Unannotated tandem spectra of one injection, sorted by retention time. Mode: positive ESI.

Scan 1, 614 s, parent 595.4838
peak_mz = 115.0863 183.2075 186.1028 207.1040 235.1333 291.2231 310.3145 311.8023 311.8884 327.1996 355.2968 525.3493 574.5466 592.4313 593.3217 593.4781 593.5977 595.4860
RelativeIntensity = 5 7 6 6 11 6 7 6 7 5 6 6 7 6 8 100 10 16

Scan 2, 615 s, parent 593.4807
peak_mz = 87.0422 99.1189 163.1244 192.1098 228.9999 283.2663 285.2676 312.3323 353.2555 445.2746 490.4619 533.3033 561.8002 590.0638 590.3422 590.4390 591.3855 593.4720
RelativeIntensity = 4 8 7 4 5 4 4 4 5 5 4 9 6 5 4 5 6 100

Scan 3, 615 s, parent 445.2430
peak_mz = 152.1047 283.1576 341.1801 341.2087 342.3184 399.2388 400.2341 426.2803 428.2061 442.4067 443.2679 443.2973 443.3296 445.2412
RelativeIntensity = 4 4 4 4 4 13 4 4 4 4 6 11 29 100

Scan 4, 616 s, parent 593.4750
peak_mz = 97.0997 144.0780 175.0930 199.0949 255.1724 268.0553 284.2603 310.3091 311.2976 473.3342 505.3191 533.3547 555.3890 590.3634 590.4202 591.3978 591.4548 593.4732
RelativeIntensity = 5 4 4 4 4 5 5 12 4 4 4 6 4 6 5 15 6 100

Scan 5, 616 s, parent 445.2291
peak_mz = 111.0784 140.0699 169.0813 177.1659 377.0289 387.2061 399.2410 404.9633 422.9846 443.3168
RelativeIntensity = 29 32 24 27 26 22 47 30 32 100

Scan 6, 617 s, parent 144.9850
peak_mz = 110.0623 121.9662 123.9661 131.9624
RelativeIntensity = 4 100 5 15

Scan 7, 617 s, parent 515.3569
peak_mz = 125.0208 151.1107 187.1476 232.9109 255.1515 275.2031 288.1342 316.9396 450.9907 457.0000 469.3134 487.3396 488.4803 512.3116 512.4850 512.5165 513.4061 515.3546
RelativeIntensity = 4 5 4 3 3 3 3 3 4 3 5 3 3 3 4 7 4 100

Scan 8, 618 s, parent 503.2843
peak_mz = 87.0566 226.9415 291.2284 311.1814 372.7269 393.0945 435.0051 437.2510 455.2506 457.2754 457.3315 459.2781 465.2061 481.4782 501.2766 501.3208 501.3792 503.2782
RelativeIntensity = 5 2 4 5 6 4 2 9 3 7 3 3 2 5 3 11 5 100

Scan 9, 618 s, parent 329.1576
peak_mz = 90.9786 158.9640 165.0865 187.2216 216.1245 259.1296 275.1978 283.2794 326.3907 327.1461 327.2145 327.2501 327.3841 329.1582
RelativeIntensity = 12 8 12 9 9 9 7 5 8 8 23 9 18 100

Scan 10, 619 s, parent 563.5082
peak_mz = 90.9772 169.1294 171.1395 213.1189 214.1660 255.2721 263.2322 282.2798 310.3155 457.2982 469.3080 515.3147 517.3408 552.4073 560.3875 560.5322 561.2455 561.3246
RelativeIntensity = 4 4 5 4 6 5 5 11 6 4 6 11 4 5 18 5 5 100

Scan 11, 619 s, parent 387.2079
peak_mz = 80.9520 117.0980 186.0925 263.1147 284.1494 341.1891 342.9998 385.2581 385.3663
RelativeIntensity = 15 28 12 21 12 54 13 100 10

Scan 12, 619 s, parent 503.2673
peak_mz = 226.9467 316.2637 338.1269 342.3163 356.2669 367.3235 399.2310 400.2482 437.1888 449.2130 457.0627 457.2104 457.2820 458.2622 461.2311 501.3405 501.3965 501.4387
RelativeIntensity = 12 21 13 16 11 12 15 11 14 18 22 14 100 10 14 45 15 14

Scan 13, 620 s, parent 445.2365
peak_mz = 165.0875 249.1755 265.2565 274.2729 282.1452 359.0322 399.2107 399.2446 427.3564 442.4380 443.2955 443.3383
RelativeIntensity = 23 27 19 18 23 21 23 77 20 21 86 100

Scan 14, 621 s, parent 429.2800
peak_mz = 90.9779 135.1156 150.0964 165.0958 176.0845 226.9512 241.1068 426.7926 427.2043 427.3010
RelativeIntensity = 17 7 10 10 7 5 7 5 10 100

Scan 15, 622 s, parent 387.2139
peak_mz = 147.0381 168.0744 235.2178 283.1472 285.1393 316.9772 321.2472 341.1965 342.1965 368.8547 385.1490 385.2175 385.2590
RelativeIntensity = 9 11 9 8 11 10 13 24 13 10 10 8 100

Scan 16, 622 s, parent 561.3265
peak_mz = 75.0639 83.0883 137.1377 139.1456 255.1765 305.1735 310.3130 322.9680 459.2777 469.3198 473.2850 489.4112 516.3322 542.3731 558.4330 559.3787 559.5154 561.3264
RelativeIntensity = 3 3 3 3 4 4 4 3 6 4 3 4 5 3 4 81 47 100

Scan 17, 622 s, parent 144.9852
peak_mz = 116.9254 121.9667 122.9716 123.9637 131.9630 144.9831
RelativeIntensity = 4 100 4 3 16 10

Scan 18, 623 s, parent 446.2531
peak_mz = 149.1003 192.8826 290.9572 299.1374 323.2672 327.1941 341.1902 342.1880 357.1568 382.9583 399.2352 400.2408 430.2493 443.2908 443.3382 443.7184 444.2499 444.6974
RelativeIntensity = 32 43 23 26 18 27 44 25 32 19 100 51 19 35 33 52 18 21

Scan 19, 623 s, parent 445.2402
peak_mz = 95.0793 154.0639 165.0929 283.1473 295.1900 341.1911 353.2333 360.0270 379.2367 383.9749 399.2455 401.3034 423.2916 428.3511 443.2937 443.3334 445.2403
RelativeIntensity = 4 4 4 4 3 4 3 4 4 2 3 3 2 3 16 7 100

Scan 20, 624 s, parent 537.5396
peak_mz = 101.0709 116.8994 271.2755 281.2943 282.2784 283.2795 284.2728 284.2946 289.1209 299.3047 300.3137 426.1095 475.2956 495.0145 497.3441 535.2107 535.3101 537.5316
RelativeIntensity = 10 10 15 20 100 26 9 9 10 11 15 6 8 8 7 9 15 49

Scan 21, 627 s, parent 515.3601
peak_mz = 88.0778 165.0903 254.9866 256.2721 275.1739 344.9338 354.8105 371.2225 457.3383 469.3274 470.3226 512.4938 513.2311 513.3499 513.4019 513.4777 513.5098 515.3587
RelativeIntensity = 5 4 3 4 5 3 4 3 4 7 4 3 5 3 5 4 10 100

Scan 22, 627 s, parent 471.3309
peak_mz = 150.8945 283.2560 289.1776 301.0121 302.8826 304.0100 328.9826 333.1958 400.9931 452.3655 468.2484 468.9799 469.1512 469.2730 471.3301
RelativeIntensity = 4 3 3 4 3 2 4 3 3 2 3 3 3 2 100

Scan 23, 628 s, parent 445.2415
peak_mz = 183.0611 213.1164 237.0018 271.1011 276.9471 353.2218 362.0047 399.2108 399.2390 423.2474 443.0089 443.2400 443.2920 443.3364 445.2436
RelativeIntensity = 3 4 4 3 3 3 3 4 6 4 4 4 25 17 100

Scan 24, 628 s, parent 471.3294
peak_mz = 169.0897 336.9819 425.2978 429.1809 469.2518 469.3080 469.4502 471.3337
RelativeIntensity = 6 4 4 4 8 5 9 100

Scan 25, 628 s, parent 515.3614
peak_mz = 87.0680 256.2640 283.2704 327.1934 404.1017 471.2902 473.3846 495.8318 512.2719 512.5139 513.3354 513.4062 513.6262 515.3558
RelativeIntensity = 9 9 6 3 6 3 4 5 4 4 3 4 5 100

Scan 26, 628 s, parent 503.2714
peak_mz = 208.0999 261.2249 282.2847 287.9827 322.1581 374.1689 378.1889 399.2414 422.9545 423.9508 436.9821 437.1995 440.4042 457.2788 500.1221 500.4811 501.3367 501.3715
RelativeIntensity = 24 33 41 30 32 62 40 22 24 26 21 26 32 100 26 22 62 65

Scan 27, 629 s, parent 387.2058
peak_mz = 80.9508 91.0570 101.0743 163.0015 188.1407 251.1359 284.1559 321.2023 339.3508 341.1953 347.0030 348.9774 371.2314 384.9672 385.1559 385.2228 385.2521 385.2990
RelativeIntensity = 18 17 16 13 17 13 13 13 13 59 14 13 21 16 19 38 100 31

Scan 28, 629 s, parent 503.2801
peak_mz = 184.8906 269.1066 276.2361 341.2077 353.2242 399.2082 399.2410 433.1748 455.2029 457.2811 458.2789 462.9656 500.3486 501.2030 501.3196 503.2802
RelativeIntensity = 3 3 5 3 4 4 4 3 2 20 3 4 3 4 7 100

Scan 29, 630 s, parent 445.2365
peak_mz = 300.8899 319.0053 341.1945 399.2309 400.2437 402.2390 419.0623 442.3717 443.2367 443.3020 443.3418 445.2393
RelativeIntensity = 4 3 6 6 3 4 4 4 3 12 11 100

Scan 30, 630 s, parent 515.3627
peak_mz = 175.0738 177.1097 195.0969 256.2573 261.1463 274.2856 306.6754 325.2814 335.2203 369.2270 387.1983 391.2039 411.2791 417.2319 423.2684 475.9966 513.4735 515.3575
RelativeIntensity = 4 5 4 3 5 3 4 6 4 9 5 4 3 7 3 4 4 100

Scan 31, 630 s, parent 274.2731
peak_mz = 80.9466 88.0790 229.1357 245.0491 272.1499 274.2730
RelativeIntensity = 9 5 6 7 5 100

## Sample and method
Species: Homo sapiens
Acquired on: maXis
Study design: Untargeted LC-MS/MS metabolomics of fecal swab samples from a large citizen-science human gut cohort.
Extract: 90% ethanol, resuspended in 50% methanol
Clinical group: healthy
Material: feces
Dataset: AmericanGut3K dataset
Tags: Fecal
